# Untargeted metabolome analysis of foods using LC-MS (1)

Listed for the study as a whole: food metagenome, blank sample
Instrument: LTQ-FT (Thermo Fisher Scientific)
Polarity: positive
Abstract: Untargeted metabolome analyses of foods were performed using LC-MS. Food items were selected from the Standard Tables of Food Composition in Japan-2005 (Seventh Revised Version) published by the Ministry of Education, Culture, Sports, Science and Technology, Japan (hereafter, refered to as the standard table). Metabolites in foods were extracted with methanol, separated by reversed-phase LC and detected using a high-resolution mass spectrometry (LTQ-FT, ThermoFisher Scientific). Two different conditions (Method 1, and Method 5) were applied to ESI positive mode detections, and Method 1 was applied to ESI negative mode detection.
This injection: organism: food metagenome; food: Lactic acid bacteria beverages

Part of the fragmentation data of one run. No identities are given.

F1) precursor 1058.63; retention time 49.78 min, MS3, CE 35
m/z 425.2338:111 427.0840:113 453.5609:332 454.5465:89 566.1320:68 567.2251:242 568.4103:68 569.6037:199 583.3026:260 584.4847:556 663.5481:69 763.9338:55 810.5050:329 881.7216:79 908.5514:148 909.5546:1000 961.5001:186 1041.4696:113.

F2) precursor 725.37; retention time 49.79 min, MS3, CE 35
m/z 282.0513:17 364.9641:28 397.0620:45 478.4459:61 496.4458:38 579.3895:40 597.4346:19 606.3576:46 624.3870:33 626.3779:46 636.5956:16 646.1382:14 653.8176:23 681.4897:25 689.3747:25 690.4481:42 707.5046:1000 708.6621:83.

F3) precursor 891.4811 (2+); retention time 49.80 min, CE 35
m/z 475.3591:15 608.3864:21 626.3585:14 690.6588:14 707.5441:326 708.6141:20 725.4202:380 807.9504:30 816.9125:55 908.4855:18 1057.5845:1000 1156.6208:52 1161.7128:12 1179.6702:27 1255.6416:38 1289.6495:18 1307.6708:34 1451.7699:11.

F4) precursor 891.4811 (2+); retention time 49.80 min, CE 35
m/z 475.2794:20 608.5819:20 626.3902:34 707.4401:346 708.4883:24 725.4396:558 808.1618:28 816.9128:67 908.3959:16 1057.5964:1000 1156.5088:63 1179.7239:18 1255.6663:24 1307.7233:44.

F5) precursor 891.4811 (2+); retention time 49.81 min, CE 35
m/z 475.3336:21 608.5566:25 626.3879:34 707.4730:350 708.4731:96 725.4528:604 726.4187:135 808.0163:22 817.0884:89 908.5438:18 1057.6145:1000 1058.6012:316 1156.6542:60 1157.6917:36 1179.6566:15 1255.7305:22 1307.7316:47 1308.7306:21.

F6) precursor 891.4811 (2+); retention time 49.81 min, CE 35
m/z 475.3490:45 626.3476:39 707.4760:422 708.5463:309 709.6579:78 725.4611:612 726.4184:539 727.4535:63 809.0899:63 817.3058:82 817.9258:107 909.6237:34 1057.6365:566 1058.5912:1000 1059.6332:550 1157.6222:77 1308.6122:62 1309.7047:61.

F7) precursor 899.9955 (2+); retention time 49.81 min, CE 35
m/z 689.4222:86 707.5590:354 725.3967:399 754.3571:66 771.8883:79 782.3177:74 835.6690:127 857.4241:65 861.9765:117 869.3895:93 870.1007:168 884.6257:75 989.8911:120 1073.6763:1000 1074.6080:145 1145.6147:66 1172.7585:78 1307.9508:110.

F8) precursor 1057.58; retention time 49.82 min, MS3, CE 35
m/z 338.1738:64 427.1227:82 455.4536:169 472.2940:238 555.5627:69 566.1260:167 583.4626:860 585.5116:52 667.6299:187 763.5317:100 774.3759:67 781.7154:96 797.4004:58 809.3781:428 880.5217:255 908.5490:1000 960.6841:90 1040.6260:82.

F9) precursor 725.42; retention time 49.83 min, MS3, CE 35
m/z 255.7376:27 298.3818:45 395.1540:70 397.4497:74 467.9384:48 496.3973:71 573.2917:45 579.2451:128 588.5911:37 606.0110:80 608.4573:64 624.5193:37 664.7794:33 681.2467:41 690.4604:168 697.1396:34 707.6086:1000 708.3929:163.

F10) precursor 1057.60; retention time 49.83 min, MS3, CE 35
m/z 342.0634:76 425.2381:88 427.3908:78 453.1904:102 455.2334:144 472.3936:90 555.4592:72 565.6507:66 566.3735:86 583.4249:1000 585.3454:67 714.4614:66 809.5830:254 880.5259:138 890.4568:98 908.5322:891 1039.7874:69 1040.7092:94.

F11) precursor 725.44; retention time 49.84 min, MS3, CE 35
m/z 395.1880:29 397.3716:15 430.4260:14 478.2932:24 496.2953:62 508.5209:14 529.3495:22 597.3773:40 606.4616:34 607.2559:14 624.4628:52 663.4990:14 664.5129:27 681.3505:15 689.3426:30 690.2582:35 707.4589:1000 708.6265:50.

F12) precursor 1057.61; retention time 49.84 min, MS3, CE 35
m/z 427.3911:51 453.1230:183 455.2991:173 472.2142:96 475.2733:70 555.4182:39 566.3197:64 583.3659:1000 585.2690:94 714.3319:53 791.5739:38 809.3756:338 880.5820:152 890.6648:53 908.5162:986 1021.6589:41 1039.5089:68 1040.5293:72.

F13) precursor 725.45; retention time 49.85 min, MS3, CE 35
m/z 379.3021:13 395.3149:18 478.3135:26 496.3063:67 579.4871:16 589.4033:12 597.4652:27 606.3484:39 607.3942:16 624.5338:52 664.3671:24 680.5997:16 681.5207:41 689.4374:30 690.4073:44 697.5240:19 707.4611:1000 708.4460:92.

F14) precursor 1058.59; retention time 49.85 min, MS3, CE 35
m/z 453.0403:119 454.1561:164 455.7325:258 473.5171:135 475.1707:123 567.4597:183 583.4270:785 584.4516:815 680.4178:142 810.5343:278 863.9413:113 881.6490:374 891.5159:234 892.6317:139 908.5259:466 909.5642:1000 1040.5581:146 1041.8073:106.

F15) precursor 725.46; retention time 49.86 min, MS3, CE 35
m/z 230.0645:32 369.4528:29 397.2678:81 478.3744:63 480.1813:31 496.3218:152 508.4246:51 509.1998:42 561.4509:29 579.3777:146 589.2556:42 606.5699:51 624.1556:26 681.6292:81 689.5865:73 697.5934:42 707.4911:1000 708.5440:223.

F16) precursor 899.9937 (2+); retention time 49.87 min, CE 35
m/z 452.3804:206 673.4065:202 754.9592:430 772.0860:1000 775.6846:284 869.6923:268 882.7410:292 883.7731:239 1024.6149:341 1026.5305:200 1119.8097:496 1311.7312:213 1348.0588:252 1722.3795:205 1739.9879:570 1757.1254:291 1784.0031:223 1796.6381:364.

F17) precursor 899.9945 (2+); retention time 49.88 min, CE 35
m/z 491.5477:803 639.1107:378 688.5397:534 771.7551:461 776.0399:310 777.7338:292 782.7559:376 783.6719:554 787.6740:536 793.0001:330 878.1885:1000 1000.5379:747 1073.6357:312 1119.2249:665 1754.2112:594 1788.0735:319 1791.2366:558 1792.5631:421.

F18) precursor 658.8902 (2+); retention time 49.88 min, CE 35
m/z 292.1813:152 364.3937:141 533.2438:77 557.1082:392 574.3325:1000 575.4053:117 641.2529:85 650.0042:145 743.4554:994 744.4717:198 784.5351:226 897.6326:445 898.7214:100 953.6337:67 1025.6570:732 1026.8014:167 1112.6707:166 1113.7471:87.

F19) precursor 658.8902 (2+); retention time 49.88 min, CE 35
m/z 292.1660:151 364.3287:130 533.3158:110 557.1398:405 574.3911:895 575.3719:226 641.3654:131 650.2054:118 743.4801:1000 744.4722:278 784.4932:229 785.4636:91 897.6712:458 898.6458:161 953.4956:111 1025.6736:563 1026.7357:249 1112.6626:163.

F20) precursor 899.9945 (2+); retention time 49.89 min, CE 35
m/z 280.2962:447 626.6627:202 628.4857:497 639.1597:201 707.6636:673 708.5631:426 727.3372:463 729.4902:488 827.5448:896 883.3619:237 1075.3032:395 1076.9734:205 1172.6731:996 1330.6953:563 1583.3124:214 1647.8837:231 1688.8831:230 1799.0862:1000.

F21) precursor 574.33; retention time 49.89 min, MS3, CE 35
m/z 210.9919:56 223.2078:94 250.4259:48 251.2840:145 324.1531:47 341.2070:82 364.3533:234 392.3074:129 409.4688:40 432.2777:99 433.5195:65 437.2416:33 461.2372:329 489.3636:90 505.2639:177 529.4044:118 546.4231:1000 556.5193:291.

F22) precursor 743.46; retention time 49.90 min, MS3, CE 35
m/z 324.2535:201 341.2592:236 381.1244:196 385.2310:134 402.2711:220 403.0965:156 424.2674:310 452.3826:891 466.0758:162 511.5298:233 521.3715:308 522.4046:190 533.1611:443 539.2379:1000 707.3235:171 708.3864:181 725.3503:615 726.4874:147.

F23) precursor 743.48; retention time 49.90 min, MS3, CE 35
m/z 324.0924:162 352.8995:167 390.2589:124 402.3900:140 407.1269:148 420.3777:156 424.4036:214 452.4001:624 511.4758:163 515.4494:236 521.4188:664 533.7009:172 539.4805:1000 543.3777:181 697.2258:143 707.1096:135 725.4642:934 726.6409:197.

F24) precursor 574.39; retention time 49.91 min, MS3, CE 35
m/z 211.0337:121 251.2061:198 324.1973:144 341.5078:104 346.4871:116 348.3669:53 364.4077:510 376.6182:44 392.3015:169 409.5006:83 432.3472:130 461.3493:429 489.4644:58 505.3217:303 512.6022:56 529.2522:161 546.4880:1000 556.5132:327.

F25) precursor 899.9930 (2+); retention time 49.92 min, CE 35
m/z 324.1923:272 492.6227:449 645.4167:510 689.6133:272 712.3130:821 721.7951:387 733.4151:231 763.4229:291 786.6293:396 875.1769:385 878.4971:1000 882.5579:281 887.4925:659 890.5240:227 1692.5265:272 1760.1910:272 1762.1414:720 1779.3961:627.

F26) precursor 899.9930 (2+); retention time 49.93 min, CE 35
m/z 707.8903:410 708.6996:257 725.3705:293 762.1727:319 770.8484:721 836.6703:605 841.6682:382 868.9506:312 878.4447:304 978.9728:1000 1073.8804:372 1137.6082:278 1540.0994:354 1647.6368:380 1769.0082:379 1772.3547:263 1792.6544:449 1799.4000:256.

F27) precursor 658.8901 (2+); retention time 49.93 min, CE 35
m/z 292.2414:132 364.3419:134 533.2443:80 556.8477:223 574.4080:996 575.4689:97 641.4255:81 650.0207:99 743.4475:1000 744.4388:142 784.5842:248 897.6365:549 898.7696:107 953.5151:104 1025.6755:534 1026.6343:175 1087.4885:178 1112.6936:209.

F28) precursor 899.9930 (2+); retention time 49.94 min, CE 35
m/z 538.3096:328 539.7682:228 780.5762:494 785.5078:183 837.1257:364 857.0657:707 861.4857:219 864.2287:223 878.9478:220 887.5512:385 888.4886:455 1017.5687:1000 1043.5802:291 1086.6571:281 1146.3618:249 1331.4711:315 1366.4691:228 1785.7054:729.

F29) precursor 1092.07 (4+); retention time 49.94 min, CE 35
m/z 1292.8778:61 1341.7690:1000 1374.2579:54 1877.5863:49 1901.3868:49 1935.5409:48 1940.4669:98 1947.7050:150 1953.5885:59 1954.5670:158 1965.0872:61 1975.6705:62 1978.7550:217 1980.1000:83 1989.9012:126 1994.2307:57 1996.4642:69 1999.8250:59.

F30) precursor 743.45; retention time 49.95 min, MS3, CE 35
m/z 324.1637:163 348.0532:129 383.3234:225 402.2109:476 407.4254:161 424.4802:197 434.0703:288 452.2552:1000 494.3388:230 511.5184:122 515.3970:167 521.1632:658 533.3087:522 539.2747:292 662.4380:173 707.3956:199 708.5980:139 725.5048:959.
